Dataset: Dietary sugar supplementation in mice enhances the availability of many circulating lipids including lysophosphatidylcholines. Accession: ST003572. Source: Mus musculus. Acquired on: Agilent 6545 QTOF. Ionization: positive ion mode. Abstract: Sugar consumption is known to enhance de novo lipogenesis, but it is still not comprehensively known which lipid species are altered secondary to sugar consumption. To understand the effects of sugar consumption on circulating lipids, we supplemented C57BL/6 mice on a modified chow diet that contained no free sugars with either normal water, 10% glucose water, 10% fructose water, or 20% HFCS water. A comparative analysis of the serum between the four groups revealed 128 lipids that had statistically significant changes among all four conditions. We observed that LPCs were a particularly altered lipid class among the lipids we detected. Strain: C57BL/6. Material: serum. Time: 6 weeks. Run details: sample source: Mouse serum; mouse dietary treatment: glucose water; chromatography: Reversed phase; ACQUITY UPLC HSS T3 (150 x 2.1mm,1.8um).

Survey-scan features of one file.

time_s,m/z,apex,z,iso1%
86,371.2,2.6e3,1,27
86,274.1,2.6e3,-,-
86,230.1,1.8e3,-,-
87,261.1,3.0e4,1,9
87,305.2,2.4e4,1,13
87,316.2,1.9e4,1,18
87,388.3,7.3e3,1,18
87,344.2,7.2e3,1,15
87,327.2,6.8e3,1,17
87,409.2,1.9e3,1,29
87,217.1,2.8e4,1,8
87,283.2,1.0e4,1,15
87,365.2,3.5e3,1,17
87,321.1,3.1e3,1,15
87,300.2,2.7e3,1,14
88,239.1,7.0e3,1,13
88,277.1,3.5e3,1,11
88,195.1,2.9e3,-,-
90,637.3,1.8e3,-,-
92,173.1,2.7e3,1,16
92,599.4,2.4e4,1,28
93,513.4,2.4e3,1,29
94,882.6,4.0e3,1,52
94,441.8,6.4e3,1,19
94,526.4,5.7e3,1,24
94,442.3,3.5e3,1,12
94,526.9,3.3e3,-,-
95,165.1,3.4e3,-,-
97,430.2,6.6e3,1,21
100,296.2,3.3e3,-,-
103,309.2,2.5e3,1,25
103,331.2,2.4e3,1,28
103,220.1,2.0e3,-,-
104,226.2,4.3e3,1,13
108,389.3,1.9e3,-,-
108,451.2,1.8e3,1,27
109,384.3,2.8e3,1,25
110,389.3,1.9e3,-,-
110,367.3,2.9e3,-,-
110,278.2,1.9e3,-,-
111,583.4,2.2e3,1,29
113,177.0,8.6e3,-,-
115,713.4,2.0e3,1,42
115,489.3,2.7e3,-,-
115,476.3,2.4e3,-,-
116,442.3,4.1e3,1,23
116,460.3,3.9e3,-,-
119,431.2,3.0e4,-,-
119,281.1,1.8e4,1,15
119,503.3,5.1e3,1,27
119,263.1,2.7e3,-,-
119,811.3,2.1e3,-,-
119,387.2,1.2e6,1,23
119,404.2,2.0e5,1,18
119,474.3,1.4e5,1,22
119,267.1,1.3e5,1,12
119,790.4,3.3e4,1,41
119,488.3,1.9e4,1,28
119,369.2,1.4e4,1,23
119,460.3,6.2e3,-,-
119,795.3,4.0e3,1,47
120,409.2,2.1e4,1,24
120,425.1,1.8e4,1,21
120,249.1,5.2e3,1,17
120,432.2,6.8e3,-,-
120,265.1,2.6e3,1,15
121,406.2,4.9e3,1,14
121,476.3,4.7e3,-,-
124,500.4,2.8e3,1,35
129,274.3,2.2e3,1,25
135,244.3,2.3e3,-,-
136,558.4,2.1e3,1,26
137,374.9,2.0e3,-,-
138,343.3,2.4e3,1,24
144,226.3,2.7e3,1,22
145,267.1,3.1e3,1,19
146,409.2,1.9e3,-,-
147,320.3,5.2e3,-,-
149,387.2,8.5e3,1,19
149,474.3,4.6e3,1,31
149,352.9,3.1e3,-,-
149,488.3,3.0e3,-,-
150,237.1,4.9e3,1,15
155,159.0,3.7e3,-,-
156,370.3,2.5e3,1,23
159,199.0,4.3e3,-,-
160,304.3,2.7e3,-,-
160,231.2,1.8e3,1,25
164,230.2,4.1e3,1,19
165,288.3,4.9e3,1,22
169,369.2,3.1e3,-,-
169,456.3,2.6e3,1,30
169,470.3,2.0e3,-,-
170,280.2,7.2e3,1,19
170,219.2,6.0e3,1,18
172,327.1,2.5e3,1,31
183,501.4,1.9e3,1,27
187,542.3,1.4e4,1,28
197,468.3,3.5e3,1,27
199,518.3,7.3e3,1,27
